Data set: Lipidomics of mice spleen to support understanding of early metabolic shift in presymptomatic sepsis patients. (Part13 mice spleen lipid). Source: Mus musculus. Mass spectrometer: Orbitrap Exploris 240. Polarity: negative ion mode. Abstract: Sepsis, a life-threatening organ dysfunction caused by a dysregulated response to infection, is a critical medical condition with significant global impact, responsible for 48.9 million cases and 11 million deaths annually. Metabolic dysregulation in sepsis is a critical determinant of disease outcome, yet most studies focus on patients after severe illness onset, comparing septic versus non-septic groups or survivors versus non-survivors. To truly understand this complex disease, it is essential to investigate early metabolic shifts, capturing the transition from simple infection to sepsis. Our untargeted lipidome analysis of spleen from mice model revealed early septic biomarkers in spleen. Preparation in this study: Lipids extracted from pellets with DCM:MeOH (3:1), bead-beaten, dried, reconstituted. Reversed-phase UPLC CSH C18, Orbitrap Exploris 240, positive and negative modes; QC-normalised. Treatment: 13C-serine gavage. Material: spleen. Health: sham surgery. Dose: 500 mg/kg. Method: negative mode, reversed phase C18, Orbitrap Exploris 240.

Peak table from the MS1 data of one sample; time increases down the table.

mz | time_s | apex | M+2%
929.132 | 341 | 4.7e5 | -
221.842 | 342 | 4.5e5 | -
221.025 | 343 | 2.9e5 | -
833.518 | 343 | 2.3e5 | 17
261.892 | 343 | 1.8e5 | -
821.533 | 344 | 4.7e5 | 15
760.491 | 344 | 1.6e5 | -
782.497 | 344 | 8.5e5 | 19
789.144 | 344 | 6.3e5 | 57
878.032 | 344 | 5.2e5 | -
860.111 | 344 | 3.9e5 | -
779.116 | 344 | 3.7e5 | 88
868.003 | 344 | 3.3e5 | -
881.030 | 344 | 3.1e5 | -
829.115 | 345 | 1.4e6 | 61
840.009 | 345 | 1.0e6 | 50
838.011 | 345 | 9.0e5 | -
848.040 | 345 | 8.5e5 | 88
857.131 | 345 | 7.8e5 | -
824.544 | 345 | 7.2e5 | -
870.001 | 345 | 3.9e5 | 54
797.533 | 345 | 3.7e5 | -
858.069 | 345 | 2.8e5 | 26
829.980 | 345 | 2.5e5 | 60
810.507 | 345 | 2.4e5 | 26
862.101 | 345 | 2.2e5 | 46
884.054 | 345 | 2.1e5 | -
802.121 | 345 | 1.7e5 | -
874.560 | 346 | 1.1e6 | 19
863.163 | 346 | 1.0e6 | 67
817.158 | 346 | 6.2e5 | 62
774.529 | 346 | 5.1e5 | 19
952.051 | 346 | 4.3e5 | 103
747.114 | 346 | 2.9e5 | 28
939.996 | 346 | 2.7e5 | -
919.074 | 346 | 2.5e5 | 79
937.998 | 346 | 2.5e5 | -
299.002 | 346 | 2.3e5 | -
880.151 | 346 | 2.0e5 | 56
853.135 | 346 | 2.0e5 | -
655.067 | 346 | 1.9e5 | 57
917.098 | 346 | 1.8e5 | -
948.025 | 346 | 1.7e5 | 42
944.020 | 346 | 3.5e5 | 62
979.129 | 346 | 3.0e5 | 79
943.025 | 346 | 2.6e5 | -
727.107 | 346 | 2.6e5 | 48
942.023 | 346 | 2.5e5 | -
988.028 | 346 | 1.7e5 | 107
962.080 | 346 | 1.6e5 | 75
855.132 | 347 | 2.3e5 | -
983.051 | 350 | 2.1e5 | 92
1055.129 | 350 | 1.8e5 | 48
1018.020 | 350 | 1.1e6 | -
1038.077 | 350 | 9.8e5 | 74
956.151 | 350 | 9.3e5 | 80
849.111 | 350 | 4.1e5 | 57
952.138 | 350 | 2.5e5 | -
965.157 | 350 | 1.9e5 | 64
1066.026 | 350 | 1.9e5 | 53
821.116 | 350 | 1.6e5 | 58
929.132 | 351 | 9.3e5 | 109
733.550 | 351 | 5.0e5 | 16
1064.027 | 351 | 1.6e5 | -
877.146 | 352 | 1.6e5 | -
770.013 | 352 | 6.4e5 | 58
768.016 | 352 | 4.9e5 | -
741.154 | 352 | 1.8e5 | -
788.073 | 353 | 1.2e6 | 72
798.101 | 353 | 3.0e5 | 39
859.533 | 354 | 3.5e5 | -
808.513 | 355 | 4.3e5 | -
939.161 | 356 | 5.3e5 | 81
895.084 | 356 | 2.2e5 | -
758.497 | 356 | 2.9e5 | -
907.115 | 357 | 1.8e5 | -
831.112 | 358 | 4.1e5 | -
815.139 | 358 | 3.4e5 | -
905.112 | 358 | 2.8e5 | -
671.099 | 358 | 2.6e5 | 59
909.089 | 358 | 1.6e5 | 46
1488.286 | 358 | 5.1e5 | 85
891.010 | 358 | 4.7e5 | 93
802.122 | 358 | 4.3e5 | -
905.977 | 358 | 3.7e5 | 90
833.110 | 358 | 3.6e5 | 34
832.112 | 358 | 3.5e5 | -
903.981 | 358 | 3.2e5 | -
1487.285 | 358 | 2.9e5 | -
873.564 | 358 | 2.5e5 | -
833.035 | 358 | 2.2e5 | -
914.010 | 358 | 2.1e5 | 98
901.037 | 358 | 2.0e5 | 82
904.115 | 358 | 1.9e5 | -
826.063 | 358 | 1.7e5 | -
888.061 | 359 | 1.3e6 | 65
892.084 | 359 | 3.6e5 | 108
876.039 | 359 | 3.0e5 | -
928.015 | 359 | 2.4e5 | 105
946.019 | 359 | 1.6e5 | 74
801.547 | 360 | 5.4e5 | -
866.008 | 360 | 3.1e5 | -
903.115 | 360 | 2.1e5 | -
906.113 | 360 | 2.0e5 | -
341.049 | 360 | 2.8e5 | -
235.926 | 361 | 4.0e5 | -
249.978 | 361 | 3.9e5 | -
217.865 | 361 | 2.9e5 | -
225.897 | 361 | 2.8e5 | -
239.949 | 361 | 2.1e5 | -
229.874 | 361 | 1.6e5 | -
1069.097 | 362 | 1.9e5 | -
210.950 | 363 | 5.6e5 | -
846.010 | 364 | 5.1e5 | 61
844.014 | 364 | 3.7e5 | -
878.125 | 364 | 2.7e5 | -
874.100 | 364 | 5.6e5 | 51
817.151 | 364 | 5.4e5 | 63
880.121 | 364 | 3.2e5 | -
828.562 | 364 | 2.9e5 | -
914.053 | 364 | 1.8e5 | -
786.507 | 365 | 1.1e6 | -
824.548 | 365 | 7.2e5 | -
508.876 | 365 | 1.8e5 | -
840.530 | 365 | 1.8e5 | -
979.079 | 365 | 2.9e5 | -
1048.505 | 365 | 2.4e5 | -
683.172 | 366 | 7.7e5 | -
774.202 | 366 | 2.3e5 | -
800.544 | 367 | 1.3e6 | -
952.175 | 367 | 1.0e6 | -
918.547 | 367 | 5.0e5 | -
825.549 | 367 | 4.8e5 | -
1016.085 | 367 | 4.6e5 | -
685.170 | 367 | 4.4e5 | -
203.074 | 367 | 6.1e5 | -
980.132 | 367 | 4.3e5 | -
1026.114 | 367 | 3.9e5 | -
1018.084 | 368 | 5.4e5 | -
684.172 | 368 | 5.2e5 | -
923.105 | 368 | 4.7e5 | -
736.492 | 368 | 3.8e5 | -
921.179 | 368 | 3.5e5 | -
1015.166 | 368 | 3.4e5 | -
953.121 | 369 | 7.1e5 | -
902.215 | 369 | 6.4e5 | -
997.162 | 369 | 4.9e5 | 77
989.208 | 369 | 4.8e5 | -
911.194 | 369 | 4.4e5 | 78
243.053 | 369 | 3.9e5 | -
227.493 | 369 | 3.7e5 | -
248.900 | 369 | 2.6e5 | -
867.241 | 369 | 2.4e5 | -
298.047 | 369 | 9.6e5 | -
945.203 | 369 | 8.5e5 | -
656.159 | 369 | 3.3e5 | -
958.131 | 369 | 2.8e5 | -
961.133 | 369 | 2.8e5 | -
581.140 | 369 | 2.4e5 | -
203.082 | 370 | 7.9e5 | -
972.097 | 370 | 4.3e5 | -
981.078 | 370 | 4.3e5 | -
655.158 | 370 | 4.2e5 | -
922.105 | 370 | 4.2e5 | -
921.103 | 370 | 4.0e5 | -
317.072 | 370 | 3.4e5 | -
1017.161 | 370 | 3.3e5 | -
219.557 | 370 | 3.3e5 | -
219.307 | 370 | 3.2e5 | -
929.133 | 370 | 3.1e5 | -
434.872 | 370 | 2.4e5 | -
960.131 | 370 | 2.2e5 | -
803.104 | 371 | 1.3e6 | 51
954.123 | 371 | 7.5e5 | 34
299.044 | 371 | 6.3e5 | -
201.071 | 371 | 5.5e5 | -
879.304 | 371 | 5.0e5 | -
997.047 | 371 | 3.1e5 | -
857.206 | 371 | 2.8e5 | -
745.504 | 371 | 2.3e5 | -
294.885 | 371 | 1.8e5 | -
946.203 | 371 | 8.1e5 | -
931.133 | 371 | 5.6e5 | -
953.176 | 371 | 3.6e5 | -
576.862 | 371 | 2.1e5 | -
378.918 | 371 | 2.0e5 | -
995.047 | 372 | 6.1e5 | -
992.049 | 372 | 5.1e5 | -
991.188 | 372 | 3.5e5 | 55
983.077 | 372 | 2.6e5 | -
1016.160 | 372 | 2.2e5 | -
1027.115 | 373 | 2.6e5 | -
865.162 | 373 | 1.7e5 | -
979.076 | 373 | 4.5e5 | -
1017.086 | 373 | 3.3e5 | -
864.164 | 373 | 1.9e5 | -
876.573 | 373 | 1.7e5 | -
823.549 | 374 | 1.2e6 | -
971.099 | 374 | 8.2e5 | -
982.077 | 374 | 2.8e5 | -
